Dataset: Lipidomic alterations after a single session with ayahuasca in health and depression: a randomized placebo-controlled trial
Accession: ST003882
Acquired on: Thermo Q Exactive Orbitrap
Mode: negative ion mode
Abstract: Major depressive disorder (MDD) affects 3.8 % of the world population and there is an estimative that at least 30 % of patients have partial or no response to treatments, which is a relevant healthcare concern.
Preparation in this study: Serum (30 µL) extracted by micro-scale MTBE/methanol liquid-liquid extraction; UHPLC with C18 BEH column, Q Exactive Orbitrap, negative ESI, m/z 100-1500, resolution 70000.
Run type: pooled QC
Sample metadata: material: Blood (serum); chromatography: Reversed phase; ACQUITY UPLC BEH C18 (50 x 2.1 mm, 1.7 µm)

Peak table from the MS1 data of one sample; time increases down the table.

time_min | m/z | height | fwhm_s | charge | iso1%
13.65 | 216.0048 | 1.6e5 | 7 | - | -
13.65 | 785.0075 | 1.1e5 | 8 | - | -
13.65 | 201.1014 | 1.0e5 | 6 | - | -
13.65 | 471.2588 | 8.0e4 | 5 | - | -
13.66 | 333.1553 | 1.7e5 | 8 | - | -
13.66 | 257.0519 | 1.5e5 | 13 | - | -
13.66 | 141.0245 | 1.5e5 | 15 | - | -
13.66 | 257.1759 | 8.2e4 | 7 | - | -
13.67 | 201.9781 | 6.8e4 | 7 | - | -
13.69 | 247.0135 | 2.3e5 | 10 | - | -
13.69 | 185.0284 | 9.0e4 | 6 | - | -
13.70 | 141.0111 | 3.6e5 | 18 | - | -
13.70 | 202.9968 | 2.7e5 | 13 | - | -
13.70 | 241.1807 | 2.2e5 | 11 | - | -
13.70 | 140.9734 | 1.5e5 | 7 | - | -
13.71 | 217.0202 | 1.8e5 | 7 | - | -
13.71 | 171.0274 | 1.3e5 | 7 | - | -
13.71 | 197.0820 | 8.1e4 | 5 | - | -
13.72 | 209.0043 | 1.2e5 | 10 | - | -
13.72 | 627.0181 | 9.9e4 | 7 | - | -
13.72 | 285.1343 | 9.3e4 | 7 | - | -
13.73 | 125.8999 | 2.7e5 | 4 | - | -
13.73 | 115.9207 | 2.6e5 | 7 | - | -
13.73 | 434.9322 | 9.8e4 | 9 | - | -
13.73 | 103.0401 | 8.8e4 | 8 | - | -
13.73 | 245.1394 | 8.4e4 | 5 | - | -
13.73 | 130.0590 | 6.6e4 | 6 | - | -
13.75 | 174.0018 | 2.5e5 | 6 | - | -
13.76 | 434.9196 | 2.4e5 | 4 | - | -
13.76 | 440.9374 | 1.3e5 | 4 | - | -
13.76 | 260.9537 | 8.1e4 | 6 | - | -
13.76 | 415.1972 | 6.7e4 | 10 | - | -
13.76 | 137.0355 | 6.4e4 | 9 | - | -
13.77 | 433.2072 | 1.1e5 | 3 | - | -
13.77 | 167.0713 | 9.6e4 | 16 | - | -
13.77 | 336.9399 | 7.1e4 | 4 | - | -
13.78 | 178.9631 | 4.2e5 | 5 | - | -
13.78 | 358.9345 | 3.0e5 | 6 | - | -
13.78 | 352.9173 | 2.5e5 | 7 | - | -
13.78 | 117.0194 | 2.4e5 | 9 | - | -
